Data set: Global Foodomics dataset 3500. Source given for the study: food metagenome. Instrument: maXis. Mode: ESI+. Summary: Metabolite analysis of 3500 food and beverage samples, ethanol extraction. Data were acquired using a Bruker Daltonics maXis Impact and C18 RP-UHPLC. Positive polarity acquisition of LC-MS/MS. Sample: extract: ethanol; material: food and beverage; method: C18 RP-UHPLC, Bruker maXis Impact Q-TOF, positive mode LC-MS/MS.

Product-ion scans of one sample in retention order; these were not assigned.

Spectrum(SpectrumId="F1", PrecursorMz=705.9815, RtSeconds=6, mass=[705.9821, 685.9763, 645.0143, 644.0121, 643.9438, 622.0352, 603.0297, 602.0298], height=[37, 8, 18, 100, 5, 7, 9, 17])

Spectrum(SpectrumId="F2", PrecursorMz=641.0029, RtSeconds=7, mass=[622.0297, 602.0273], height=[29, 100])

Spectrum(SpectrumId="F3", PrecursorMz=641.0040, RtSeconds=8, mass=[602.0236], height=[100])

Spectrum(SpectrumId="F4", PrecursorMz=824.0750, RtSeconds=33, mass=[645.0109, 644.0104, 622.0284, 204.1211, 204.0565, 203.1174, 203.0523, 187.0937, 186.0911, 174.0905, 160.0780], height=[8, 42, 3, 5, 9, 25, 100, 4, 25, 8, 3])

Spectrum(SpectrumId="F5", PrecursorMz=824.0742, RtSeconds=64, mass=[645.0124, 644.0114, 622.0231, 205.0652, 204.0567, 203.1196, 203.0523, 174.0883], height=[11, 48, 2, 4, 8, 2, 100, 4])

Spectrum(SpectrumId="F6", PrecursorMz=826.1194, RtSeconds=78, mass=[645.0156, 644.0102, 624.0257, 623.0316, 622.0288, 540.0096, 249.0648, 205.0979, 203.0518, 189.0746, 188.0706, 146.0594], height=[3, 11, 3, 9, 100, 2, 2, 13, 24, 5, 35, 4])

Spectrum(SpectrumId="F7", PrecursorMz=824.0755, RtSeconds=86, mass=[645.0190, 644.0131, 623.0295, 622.0297, 621.9452, 205.0959, 205.0676, 203.0515, 189.0751, 188.0703, 135.0033], height=[7, 39, 24, 100, 5, 11, 4, 94, 6, 35, 5])

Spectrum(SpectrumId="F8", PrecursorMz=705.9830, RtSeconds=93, mass=[645.0159, 644.0082, 622.0215, 602.0176], height=[15, 100, 5, 17])

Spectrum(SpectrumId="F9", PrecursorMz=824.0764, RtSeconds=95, mass=[645.0141, 644.0068, 205.0587, 204.0559, 203.0528, 135.0059], height=[7, 45, 5, 13, 100, 4])

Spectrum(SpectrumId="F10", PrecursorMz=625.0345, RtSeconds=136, mass=[623.0318, 622.0289, 558.0164, 540.0059, 477.9888, 475.9944, 455.9876, 393.9702], height=[18, 100, 4, 12, 4, 3, 3, 3])

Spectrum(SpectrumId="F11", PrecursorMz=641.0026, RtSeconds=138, mass=[622.0063, 602.0179, 135.0027], height=[31, 100, 44])

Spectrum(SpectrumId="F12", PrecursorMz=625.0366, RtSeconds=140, mass=[623.0316, 622.0289, 558.0168, 540.0060, 477.9903, 475.9942, 455.9873, 393.9701], height=[17, 100, 4, 11, 4, 2, 2, 3])

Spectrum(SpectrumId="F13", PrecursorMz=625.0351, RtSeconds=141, mass=[623.0319, 622.0291, 558.0167, 540.0063, 477.9897, 475.9933, 455.9881, 393.9707], height=[18, 100, 3, 11, 4, 2, 2, 2])

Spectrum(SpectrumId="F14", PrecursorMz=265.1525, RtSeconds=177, mass=[178.0582, 177.0543, 149.0597, 146.0316, 145.0283, 134.0359, 117.0332, 98.9749, 89.0388], height=[10, 100, 22, 9, 97, 3, 26, 2, 4])

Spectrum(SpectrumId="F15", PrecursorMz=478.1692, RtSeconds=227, mass=[478.1702, 391.1698, 346.1231, 335.0936, 245.1241, 244.0979, 217.1168, 166.0853, 123.0438, 120.0807, 91.0561], height=[100, 5, 15, 7, 10, 8, 13, 9, 7, 15, 5])

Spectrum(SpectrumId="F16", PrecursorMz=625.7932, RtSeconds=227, mass=[624.0350, 623.0320, 622.0297, 559.0208, 558.0173, 541.0103, 540.0054, 478.9920, 477.9903, 475.9923, 455.9872, 394.9732, 393.9705, 331.9540], height=[20, 100, 54, 3, 3, 9, 10, 3, 5, 4, 3, 2, 4, 2])

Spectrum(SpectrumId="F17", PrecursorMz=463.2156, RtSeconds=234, mass=[463.2151, 395.0343, 359.0086, 340.9943, 311.0922, 304.0569, 303.0496, 237.0376, 219.0305, 191.0376, 187.1441, 146.0623, 86.0952], height=[75, 7, 12, 7, 7, 22, 100, 20, 6, 9, 5, 5, 8])

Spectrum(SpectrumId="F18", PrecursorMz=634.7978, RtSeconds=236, mass=[633.1422, 626.2974, 625.7911, 617.7897, 617.2897, 616.7836, 545.2677, 536.7658, 536.2603, 535.7599, 457.7072, 457.2044, 331.0996, 324.0248], height=[78, 9, 26, 6, 15, 15, 6, 18, 56, 100, 19, 41, 33, 9])

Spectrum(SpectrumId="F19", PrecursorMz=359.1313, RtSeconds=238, mass=[359.1326, 316.1416, 315.1405, 273.1278, 271.0404, 227.0550, 135.0810, 98.9740], height=[100, 6, 40, 10, 7, 5, 4, 4])

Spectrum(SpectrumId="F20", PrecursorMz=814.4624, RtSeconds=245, mass=[814.4583, 812.4463, 755.4423, 754.4332, 752.4203, 634.3933, 592.3798, 575.3802, 490.3514, 472.3435, 431.3328, 430.3327, 412.3208, 273.2247], height=[100, 7, 15, 35, 7, 4, 6, 4, 11, 7, 5, 22, 10, 4])

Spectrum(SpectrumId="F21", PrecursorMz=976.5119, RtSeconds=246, mass=[976.5121, 918.4944, 917.4988, 916.4939, 754.4389, 652.4084, 634.3937, 593.3897, 592.3811, 591.1763, 575.3788, 574.3727, 545.3462, 435.2758], height=[100, 4, 9, 21, 3, 7, 8, 4, 10, 2, 4, 11, 5, 2])

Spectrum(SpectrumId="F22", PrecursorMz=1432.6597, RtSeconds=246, mass=[1432.6611, 1375.6453, 1374.6045, 1373.6400, 1372.6438, 1292.5957, 1210.6025, 1108.5397, 1091.5314, 1049.5323, 1048.5497], height=[100, 2, 1, 6, 12, 2, 1, 3, 2, 3, 2])

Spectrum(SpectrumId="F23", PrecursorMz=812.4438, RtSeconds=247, mass=[812.4429, 755.4380, 754.4381, 753.4260, 752.4219, 634.3971, 632.3820, 592.3836, 591.3738, 590.3684, 574.3756, 572.3615, 545.3453, 255.2110], height=[66, 32, 100, 24, 60, 11, 9, 21, 9, 26, 23, 21, 13, 10])

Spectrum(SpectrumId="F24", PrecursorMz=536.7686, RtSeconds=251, mass=[536.7693, 529.2673, 528.7651, 528.2646, 527.7632, 458.2092, 457.7084, 457.2053, 432.3496, 414.3384, 255.2114, 161.1324, 112.0745, 84.0805], height=[4, 6, 22, 63, 100, 6, 20, 42, 3, 4, 4, 9, 5, 2])

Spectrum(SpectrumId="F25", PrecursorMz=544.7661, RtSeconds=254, mass=[544.7658, 537.2691, 536.7631, 536.2630, 535.7606, 528.2598, 527.7622, 527.2523, 512.2379, 458.2066, 457.7077, 457.2057, 255.2121, 161.1327], height=[5, 6, 21, 61, 100, 5, 8, 5, 5, 6, 31, 65, 6, 16])

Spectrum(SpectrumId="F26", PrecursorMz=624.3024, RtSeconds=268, mass=[622.0287, 558.0170, 540.0055, 477.9892, 475.9924, 393.9702], height=[100, 3, 11, 4, 2, 2])

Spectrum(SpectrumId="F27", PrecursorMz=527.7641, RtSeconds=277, mass=[527.7620, 520.7584, 520.2672, 519.7648, 519.2601, 518.7566, 457.2098, 456.2029, 165.0918, 161.1290, 157.1019, 145.0493, 137.0964, 107.0845], height=[100, 3, 7, 9, 6, 11, 6, 5, 4, 5, 4, 4, 7, 4])

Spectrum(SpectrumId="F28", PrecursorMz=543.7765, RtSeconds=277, mass=[543.7768, 535.7653, 535.2679, 534.7756, 472.7150, 472.2138, 462.7530, 308.1797, 263.1020, 255.2141, 162.1356, 161.1302, 124.1139], height=[100, 4, 10, 8, 4, 8, 3, 3, 2, 3, 3, 4, 3])

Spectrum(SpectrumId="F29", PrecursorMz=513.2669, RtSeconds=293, mass=[513.2661, 398.9350, 163.0395], height=[100, 2, 3])

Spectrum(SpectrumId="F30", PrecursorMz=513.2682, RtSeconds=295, mass=[513.2664, 351.2106, 203.0544, 163.0390], height=[100, 5, 7, 5])

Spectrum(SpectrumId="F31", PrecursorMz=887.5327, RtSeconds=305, mass=[887.5360, 695.4621, 694.4720, 627.5338, 532.3200, 515.2946, 356.2155, 244.1262, 243.1354, 238.1386, 225.1244, 135.0019, 132.9857], height=[100, 3, 3, 6, 6, 5, 5, 5, 6, 3, 5, 6, 4])

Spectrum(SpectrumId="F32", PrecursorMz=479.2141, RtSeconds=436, mass=[479.2156, 477.3008, 463.2083, 462.2088, 461.2039, 237.1081, 234.9969, 214.9925, 198.9749, 184.0724, 142.9477, 124.9384], height=[32, 3, 3, 17, 100, 3, 3, 3, 6, 3, 14, 36])

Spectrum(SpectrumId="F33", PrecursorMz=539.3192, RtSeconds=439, mass=[539.3195, 537.3365, 501.1981, 439.1529, 215.1302, 184.0727], height=[100, 13, 6, 5, 4, 5])

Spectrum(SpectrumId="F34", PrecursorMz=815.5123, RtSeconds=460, mass=[815.5143, 757.5186, 675.6357, 630.5615, 629.5486, 288.2061, 185.0761, 184.0729, 125.0002], height=[100, 2, 4, 2, 7, 3, 3, 39, 3])

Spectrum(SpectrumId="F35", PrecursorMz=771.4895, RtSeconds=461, mass=[771.4855, 768.5873, 605.5503, 578.5236, 341.2964, 304.2544, 185.0748, 184.0731], height=[100, 3, 3, 2, 2, 2, 3, 37])

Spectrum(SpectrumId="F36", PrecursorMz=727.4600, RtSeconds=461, mass=[727.4614, 185.0751, 184.0729], height=[100, 3, 42])

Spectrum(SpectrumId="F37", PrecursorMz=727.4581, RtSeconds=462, mass=[727.4597, 505.3961, 478.3406, 465.2336, 185.0765, 184.0728, 135.0027], height=[100, 1, 2, 1, 1, 29, 2])

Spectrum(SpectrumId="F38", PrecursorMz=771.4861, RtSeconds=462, mass=[771.4856, 768.5418, 627.5360, 351.2183, 305.2635, 304.2652, 185.0775, 184.0731, 146.9795], height=[100, 3, 3, 3, 4, 11, 9, 73, 3])

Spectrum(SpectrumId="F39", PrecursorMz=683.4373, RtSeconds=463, mass=[683.4344, 683.3195], height=[100, 1])

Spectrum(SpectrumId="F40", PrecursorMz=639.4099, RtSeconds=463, mass=[639.4077, 553.3016], height=[100, 2])

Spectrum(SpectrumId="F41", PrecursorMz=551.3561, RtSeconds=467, mass=[551.3558, 478.3311, 340.9200, 321.2086, 184.0750], height=[100, 3, 3, 3, 5])

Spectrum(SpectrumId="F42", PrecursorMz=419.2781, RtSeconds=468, mass=[419.2761, 357.2364, 340.2306, 339.2177, 321.2091, 297.2717, 293.1338, 181.0247, 124.9986], height=[100, 6, 5, 16, 14, 5, 7, 4, 4])

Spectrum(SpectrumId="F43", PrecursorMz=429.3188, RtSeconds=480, mass=[429.3193, 427.2056, 312.2966, 311.2962, 184.0734], height=[100, 4, 5, 21, 3])

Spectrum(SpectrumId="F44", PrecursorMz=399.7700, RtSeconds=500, mass=[357.2296, 340.2233, 339.2226, 331.2165, 322.2187, 321.2104, 314.2101, 313.2085, 311.2946, 295.1892, 283.2606, 184.0732, 163.0144, 124.9995], height=[19, 16, 100, 25, 14, 73, 11, 18, 15, 9, 12, 13, 30, 12])

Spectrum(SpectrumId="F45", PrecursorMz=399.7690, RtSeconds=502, mass=[357.2345, 340.2233, 339.2209, 337.2054, 331.2141, 321.2087, 313.1993, 311.2982, 296.1899, 295.1967, 283.2654, 198.9688, 163.0153, 124.9989], height=[21, 19, 100, 6, 20, 44, 6, 25, 6, 19, 12, 7, 25, 8])

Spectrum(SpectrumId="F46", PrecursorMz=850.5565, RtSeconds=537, mass=[808.5849, 784.5770, 783.5759, 782.5674, 724.4984, 723.4920, 600.5033, 599.5045, 578.5188, 577.5173, 504.3474, 184.0737, 146.9813, 86.0980], height=[9, 20, 48, 100, 22, 39, 15, 40, 9, 13, 15, 19, 43, 7])

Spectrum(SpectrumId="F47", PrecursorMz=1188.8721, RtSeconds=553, mass=[810.6000, 809.5910, 808.5807, 787.5984, 786.5972, 783.5717, 782.5679, 750.5163, 749.5098, 723.4996, 626.5190, 625.5242, 184.0731, 146.9823], height=[12, 49, 100, 8, 21, 26, 54, 13, 32, 13, 10, 20, 52, 20])

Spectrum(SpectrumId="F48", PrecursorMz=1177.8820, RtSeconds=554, mass=[810.5934, 809.5894, 808.5825, 786.5991, 783.5729, 782.5663, 761.5846, 760.5779, 749.5021, 723.4966, 625.5195, 599.5007, 184.0731, 146.9812], height=[12, 30, 73, 20, 31, 58, 10, 12, 24, 23, 14, 12, 100, 18])

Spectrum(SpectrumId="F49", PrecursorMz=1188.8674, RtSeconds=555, mass=[810.5865, 809.5864, 808.5814, 787.6038, 786.6014, 784.5659, 783.5721, 782.5712, 749.5097, 723.4899, 626.5187, 625.5167, 184.0728, 146.9820], height=[13, 52, 100, 7, 22, 10, 18, 52, 18, 11, 8, 12, 53, 31])

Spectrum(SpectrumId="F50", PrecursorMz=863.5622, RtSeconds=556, mass=[809.5780, 808.5878, 782.5732, 750.5094, 749.5140, 626.5169, 625.5163, 605.5369, 604.5350, 603.5348, 267.2670, 207.9986, 184.0726, 146.9820], height=[23, 100, 19, 11, 34, 12, 34, 12, 44, 92, 13, 38, 35, 44])

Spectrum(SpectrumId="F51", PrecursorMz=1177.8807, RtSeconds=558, mass=[809.5831, 808.5817, 786.5945, 783.5668, 782.5664, 760.5805, 750.5198, 749.5104, 724.5006, 723.4905, 625.5314, 599.5001, 184.0732, 146.9822], height=[50, 81, 34, 23, 84, 23, 17, 31, 14, 21, 15, 14, 100, 21])

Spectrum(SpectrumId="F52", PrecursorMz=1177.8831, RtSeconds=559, mass=[810.5913, 809.5858, 808.5833, 787.6002, 786.5946, 784.5732, 783.5706, 782.5658, 750.5112, 749.5068, 723.4941, 625.5184, 184.0728, 146.9811], height=[14, 34, 69, 9, 15, 10, 25, 60, 11, 17, 19, 19, 100, 26])

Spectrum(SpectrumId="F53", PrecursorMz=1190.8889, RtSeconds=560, mass=[810.5868, 809.5839, 808.5829, 787.6057, 786.5992, 783.5696, 782.5670, 750.5126, 749.5079, 723.4999, 626.5142, 625.5141, 184.0737, 146.9832], height=[16, 58, 100, 13, 22, 23, 49, 10, 24, 13, 9, 23, 63, 20])

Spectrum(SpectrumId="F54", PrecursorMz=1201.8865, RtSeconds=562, mass=[810.5906, 809.5870, 808.5837, 786.6007, 783.5698, 782.5659, 750.5109, 749.5101, 625.5179, 604.5366, 506.3590, 184.0736, 146.9817, 86.0964], height=[11, 41, 100, 5, 8, 25, 10, 32, 20, 5, 5, 27, 20, 8])

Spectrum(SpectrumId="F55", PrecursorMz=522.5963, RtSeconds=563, mass=[522.5993, 481.2450, 235.1311, 194.0896, 184.0714, 181.0795, 171.0999], height=[100, 4, 5, 4, 18, 6, 4])

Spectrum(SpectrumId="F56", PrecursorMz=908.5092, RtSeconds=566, mass=[908.5051, 906.5063, 809.5833, 808.5815, 782.5573, 650.5159, 649.5228, 307.9841, 306.9812, 305.9810, 286.9903, 284.0231, 283.0201, 184.0721], height=[53, 9, 10, 14, 9, 6, 12, 8, 19, 100, 7, 6, 92, 13])

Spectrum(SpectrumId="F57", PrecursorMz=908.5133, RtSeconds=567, mass=[908.5053, 809.5817, 808.5823, 782.5613, 649.5155, 627.5345, 603.5481, 306.9803, 305.9809, 286.9906, 283.0189, 184.0729, 146.9826, 104.1063], height=[46, 6, 18, 8, 13, 10, 8, 29, 100, 7, 83, 9, 9, 6])

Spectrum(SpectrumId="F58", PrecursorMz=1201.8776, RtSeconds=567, mass=[811.5913, 810.5858, 809.5864, 808.5838, 786.5942, 783.5678, 782.5659, 751.5305, 750.5036, 749.5037, 626.5093, 625.5198, 184.0746, 146.9805], height=[3, 14, 42, 100, 4, 10, 13, 3, 11, 25, 5, 14, 16, 18])

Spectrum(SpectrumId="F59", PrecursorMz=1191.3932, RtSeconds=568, mass=[816.6044, 810.5917, 809.5854, 808.5830, 787.6052, 786.6007, 784.5723, 783.5699, 782.5710, 749.5084, 723.4961, 625.5161, 184.0738, 146.9820], height=[8, 14, 47, 100, 14, 22, 9, 16, 36, 34, 15, 16, 79, 21])

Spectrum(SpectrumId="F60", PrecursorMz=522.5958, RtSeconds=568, mass=[522.5966, 519.3910, 479.2713, 184.0745, 125.0019], height=[100, 5, 4, 18, 5])

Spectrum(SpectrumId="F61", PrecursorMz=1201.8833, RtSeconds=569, mass=[810.5941, 809.5846, 808.5817, 800.6135, 786.5923, 783.5720, 782.5648, 750.5172, 749.5071, 627.5283, 625.5149, 604.5383, 184.0735, 146.9824], height=[11, 44, 100, 5, 5, 10, 12, 9, 32, 5, 17, 5, 23, 17])

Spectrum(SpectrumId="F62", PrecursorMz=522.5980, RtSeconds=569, mass=[522.5968, 349.1621, 309.1679, 235.1307, 184.0735, 181.0831, 123.0423], height=[100, 3, 4, 3, 18, 3, 3])

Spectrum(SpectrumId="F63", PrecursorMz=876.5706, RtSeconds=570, mass=[874.6858, 810.5893, 809.5844, 808.5846, 750.5141, 749.5082, 626.5198, 625.5219, 603.5341, 502.3268, 305.9833, 184.0718, 146.9816, 86.0975], height=[5, 21, 62, 100, 25, 38, 11, 36, 11, 7, 11, 9, 45, 6])

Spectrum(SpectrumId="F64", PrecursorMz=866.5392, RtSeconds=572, mass=[866.5342, 810.5949, 809.5864, 808.5833, 782.5635, 750.5127, 749.5076, 626.5118, 625.5190, 604.5358, 603.5378, 207.9989, 184.0731, 146.9819], height=[14, 16, 67, 100, 22, 27, 33, 13, 21, 23, 61, 22, 28, 33])

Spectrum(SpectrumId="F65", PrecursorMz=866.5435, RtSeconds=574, mass=[863.5288, 810.5951, 809.5869, 808.5828, 782.5694, 750.5167, 749.5087, 625.5092, 605.5419, 604.5397, 603.5375, 207.9977, 184.0739, 146.9808], height=[11, 11, 39, 100, 9, 10, 39, 14, 13, 30, 58, 10, 19, 27])

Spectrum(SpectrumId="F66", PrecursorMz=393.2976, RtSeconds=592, mass=[393.2997, 391.1802, 333.1982, 303.2284, 281.1709, 277.1373, 249.1077, 193.0838, 191.0678, 184.0752, 179.0686, 149.0230, 95.0853], height=[100, 7, 8, 6, 7, 6, 7, 6, 5, 7, 9, 22, 6])

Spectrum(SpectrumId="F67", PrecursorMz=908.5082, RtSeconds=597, mass=[908.5063, 906.5146, 782.5619, 629.5535, 627.5372, 307.9840, 306.9830, 305.9812, 303.9865, 284.0226, 283.0187, 146.9837, 123.0424, 104.1082], height=[46, 5, 3, 4, 5, 6, 23, 100, 10, 3, 31, 3, 3, 3])

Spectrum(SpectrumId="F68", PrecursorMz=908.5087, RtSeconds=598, mass=[908.5084, 906.5192, 707.5005, 651.5293, 629.5461, 627.5319, 341.3005, 306.9821, 305.9807, 303.9863, 289.9867, 283.0195, 184.0747, 104.1066], height=[44, 4, 3, 3, 4, 4, 4, 12, 100, 5, 4, 27, 3, 4])

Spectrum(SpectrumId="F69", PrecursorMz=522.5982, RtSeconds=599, mass=[522.5996, 481.2905, 335.2155, 309.1303, 298.3505, 293.1723, 270.3127, 225.0783, 223.0924, 185.0780, 184.0717, 181.0833, 179.0677, 123.0425], height=[100, 2, 3, 2, 5, 2, 2, 2, 3, 2, 25, 3, 2, 2])

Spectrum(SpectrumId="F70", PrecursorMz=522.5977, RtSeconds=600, mass=[522.5962, 519.3524, 481.2795, 463.2331, 353.1536, 351.1768, 298.3488, 293.1709, 277.1155, 221.1181, 184.0732, 181.0825], height=[100, 3, 2, 2, 2, 2, 3, 3, 2, 2, 32, 3])

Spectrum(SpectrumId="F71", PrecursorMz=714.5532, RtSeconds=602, mass=[696.5457, 535.4929, 534.4893, 517.4730, 516.4811, 339.2892, 282.2785, 280.2628, 272.2571, 263.2554, 262.2537, 250.2501, 185.0717, 184.0730], height=[3, 3, 4, 4, 2, 15, 3, 4, 3, 8, 37, 3, 4, 100])

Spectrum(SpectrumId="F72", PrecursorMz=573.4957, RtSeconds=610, mass=[573.4958, 571.4677, 571.3592, 571.3085, 295.1530, 237.1134, 184.0739, 123.0406], height=[100, 4, 2, 3, 2, 1, 3, 2])

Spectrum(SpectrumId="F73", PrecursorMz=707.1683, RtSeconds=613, mass=[707.1664, 705.4875, 612.4336, 611.4267, 607.4677, 357.0783, 313.2690, 211.0954, 184.0729, 179.0691, 123.0420], height=[100, 6, 5, 8, 5, 5, 5, 5, 52, 8, 5])

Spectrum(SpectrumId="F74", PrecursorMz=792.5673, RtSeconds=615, mass=[789.6130, 607.5555, 606.5544, 605.5499, 341.3073, 265.2552, 186.0767, 185.0766, 184.0728, 124.9992], height=[2, 3, 20, 44, 2, 3, 5, 12, 100, 2])

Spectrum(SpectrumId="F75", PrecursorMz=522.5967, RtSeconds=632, mass=[522.5977, 520.3812, 519.3582, 298.3465, 277.1404, 270.3160, 253.1480, 184.8868, 184.0727, 181.0871, 179.0697, 124.9992, 123.0415, 86.0966], height=[100, 3, 4, 2, 4, 3, 2, 2, 41, 3, 3, 3, 3, 2])

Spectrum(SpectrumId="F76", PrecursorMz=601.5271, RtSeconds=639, mass=[601.5292, 599.4989, 599.4215, 599.3394, 558.5052, 557.4999, 364.3260, 253.1404, 252.1334, 237.1081, 223.0923, 195.0992, 137.0550, 123.0447], height=[100, 7, 4, 6, 4, 6, 3, 3, 4, 6, 3, 4, 5, 3])

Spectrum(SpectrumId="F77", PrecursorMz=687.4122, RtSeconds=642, mass=[687.4138, 685.5737, 685.4343, 329.1555, 293.1322, 255.1152, 237.1106, 223.0938, 181.0788, 169.0466, 153.0528, 137.0582], height=[100, 4, 37, 4, 3, 3, 3, 3, 3, 3, 4, 3])

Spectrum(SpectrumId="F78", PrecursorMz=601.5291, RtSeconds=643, mass=[601.5274, 599.5153, 599.4484, 599.3342, 543.4508, 349.1662, 311.1400, 223.0975, 171.0996, 123.0390], height=[100, 6, 3, 3, 2, 2, 2, 3, 2, 5])

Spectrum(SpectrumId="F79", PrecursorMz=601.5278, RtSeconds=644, mass=[601.5287, 599.5007, 599.4130, 599.3289, 557.4973, 329.1535, 295.1492, 223.0938, 209.0790, 195.0974], height=[100, 7, 3, 6, 4, 7, 5, 4, 3, 4])

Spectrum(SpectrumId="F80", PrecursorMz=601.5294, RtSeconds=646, mass=[601.5262, 599.4955, 599.3313, 555.5104, 329.1558, 269.1033, 265.2578, 237.1067, 223.0934, 211.0943, 209.0788, 183.0643, 181.0856, 123.0397], height=[100, 12, 7, 3, 5, 3, 3, 4, 5, 4, 4, 4, 4, 5])

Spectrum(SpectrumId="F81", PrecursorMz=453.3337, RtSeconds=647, mass=[453.3315, 451.2278, 279.1520, 270.3192, 265.1068, 235.1326, 223.0972, 221.1105, 205.0448, 191.0649, 187.0360, 177.0883, 138.1293, 123.0416], height=[17, 8, 8, 10, 6, 8, 5, 10, 6, 6, 100, 8, 6, 14])

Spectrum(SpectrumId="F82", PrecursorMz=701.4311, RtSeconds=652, mass=[701.4286, 699.5739, 699.4240, 698.9680, 603.5373, 601.5170, 355.0710, 339.2924, 337.2653, 311.1485, 263.1209, 235.1290, 209.0767, 123.0408], height=[100, 4, 3, 3, 10, 4, 5, 2, 3, 3, 3, 3, 4, 4])

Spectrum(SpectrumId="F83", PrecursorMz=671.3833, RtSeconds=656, mass=[671.3851, 669.5499, 669.4595, 669.4220, 669.3211, 573.4933, 367.1636, 329.1568, 311.1437, 253.1078, 195.1013, 181.0829, 137.0570, 123.0432], height=[100, 7, 16, 12, 8, 7, 6, 12, 7, 6, 8, 8, 11, 6])

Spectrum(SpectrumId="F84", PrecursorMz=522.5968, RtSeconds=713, mass=[522.5990, 519.3568, 335.1838, 237.1131, 217.1036, 209.0784, 193.0834, 185.0764, 184.0733, 181.0815, 179.0687, 137.0594, 124.9984, 123.0434], height=[100, 3, 3, 5, 3, 3, 3, 3, 7, 3, 3, 4, 3, 3])

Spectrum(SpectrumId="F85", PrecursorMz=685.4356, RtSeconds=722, mass=[685.4357], height=[100])

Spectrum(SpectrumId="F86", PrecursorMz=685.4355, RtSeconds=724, mass=[685.4352], height=[100])

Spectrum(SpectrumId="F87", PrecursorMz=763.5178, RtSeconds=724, mass=[708.5006, 707.4982, 561.5280, 548.0748, 279.2584, 197.0821, 184.0726, 146.9812, 102.0725, 101.0708], height=[10, 19, 4, 6, 5, 5, 19, 18, 5, 100])

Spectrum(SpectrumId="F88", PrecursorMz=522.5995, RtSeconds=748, mass=[522.5980, 520.3243, 519.3527, 519.2678, 395.2000, 281.1389, 279.1149, 265.1087, 249.1111, 237.1079, 209.0805, 184.0730, 181.0847, 123.0397], height=[100, 3, 5, 5, 2, 3, 3, 3, 3, 4, 5, 7, 4, 6])

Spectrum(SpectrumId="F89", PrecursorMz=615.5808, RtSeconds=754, mass=[615.5793, 613.5273, 367.1884, 361.2656, 329.1592, 281.1361, 251.1281, 239.1251, 237.1114, 223.0925, 211.0910, 197.0755, 181.0833, 123.0406], height=[100, 1, 2, 1, 1, 1, 2, 1, 2, 1, 2, 2, 1, 3])

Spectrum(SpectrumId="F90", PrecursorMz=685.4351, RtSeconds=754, mass=[685.4362, 683.6356, 683.4379, 683.3477, 369.1877, 329.1530, 292.1589, 269.1383, 253.1063, 237.1113, 223.0953, 197.0789, 193.0826, 123.0419], height=[100, 5, 6, 4, 4, 4, 3, 5, 4, 4, 5, 5, 4, 5])

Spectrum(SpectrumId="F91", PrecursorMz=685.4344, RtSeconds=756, mass=[685.4374, 683.5840, 683.4467, 683.3388, 381.1875, 365.1548, 255.1200, 223.0877, 193.0845, 181.0814, 179.1046, 165.0531, 137.0556, 123.0414], height=[100, 4, 5, 4, 4, 4, 5, 4, 5, 4, 4, 4, 5, 7])
